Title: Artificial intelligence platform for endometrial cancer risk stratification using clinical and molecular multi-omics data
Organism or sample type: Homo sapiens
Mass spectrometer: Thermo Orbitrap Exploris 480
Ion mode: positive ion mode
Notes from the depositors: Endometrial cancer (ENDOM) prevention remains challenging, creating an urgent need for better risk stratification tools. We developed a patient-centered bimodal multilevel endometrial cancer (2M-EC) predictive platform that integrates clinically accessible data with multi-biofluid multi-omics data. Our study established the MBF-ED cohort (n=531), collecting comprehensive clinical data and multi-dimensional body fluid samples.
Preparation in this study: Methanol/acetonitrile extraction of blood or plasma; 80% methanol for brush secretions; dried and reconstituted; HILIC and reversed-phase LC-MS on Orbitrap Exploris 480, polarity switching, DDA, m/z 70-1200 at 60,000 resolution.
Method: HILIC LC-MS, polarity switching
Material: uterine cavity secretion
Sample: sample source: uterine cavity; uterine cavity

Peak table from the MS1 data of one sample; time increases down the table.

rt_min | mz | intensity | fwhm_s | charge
2.59 | 823.642 | 1.1e6 | 10 | -
2.59 | 778.575 | 1.0e6 | 11 | -
2.59 | 861.619 | 9.4e5 | 8 | -
2.59 | 820.403 | 7.5e5 | 3 | -
2.59 | 796.522 | 6.6e5 | 6 | -
2.59 | 785.492 | 5.8e5 | 7 | -
2.59 | 844.611 | 5.7e5 | 7 | -
2.59 | 876.069 | 4.7e5 | 3 | -
2.59 | 358.201 | 4.2e5 | 7 | -
2.59 | 385.274 | 4.2e5 | 7 | -
2.59 | 824.485 | 4.0e5 | 24 | -
2.60 | 764.559 | 1.8e6 | 9 | 1
2.60 | 772.524 | 1.3e6 | 8 | -
2.60 | 851.582 | 7.4e5 | 4 | -
2.60 | 166.159 | 5.3e5 | 19 | -
2.60 | 444.056 | 3.8e5 | 9 | -
2.61 | 750.543 | 4.5e6 | 11 | 1
2.61 | 820.623 | 3.7e6 | 9 | 1
2.61 | 320.295 | 2.7e6 | 5 | 1
2.61 | 842.590 | 2.0e6 | 11 | -
2.61 | 774.541 | 1.8e6 | 13 | 1
2.61 | 92.734 | 1.4e6 | 5 | -
2.61 | 780.590 | 1.3e6 | 9 | -
2.61 | 88.290 | 1.2e6 | 10 | -
2.61 | 849.058 | 7.2e5 | 4 | 2
2.61 | 583.508 | 7.2e5 | 4 | -
2.61 | 310.201 | 5.7e5 | 10 | -
2.61 | 552.356 | 4.6e5 | 21 | -
2.62 | 89.843 | 3.4e6 | 5 | -
2.62 | 752.558 | 2.6e6 | 13 | -
2.62 | 860.615 | 2.1e6 | 9 | -
2.62 | 85.176 | 1.9e6 | 9 | -
2.62 | 85.287 | 9.5e5 | 8 | -
2.62 | 770.509 | 8.0e5 | 9 | -
2.62 | 802.595 | 6.9e5 | 6 | -
2.62 | 88.402 | 6.5e5 | 8 | -
2.62 | 92.845 | 6.4e5 | 7 | -
2.62 | 92.510 | 6.4e5 | 7 | -
2.62 | 863.634 | 5.9e5 | 5 | -
2.62 | 738.543 | 4.9e5 | 5 | -
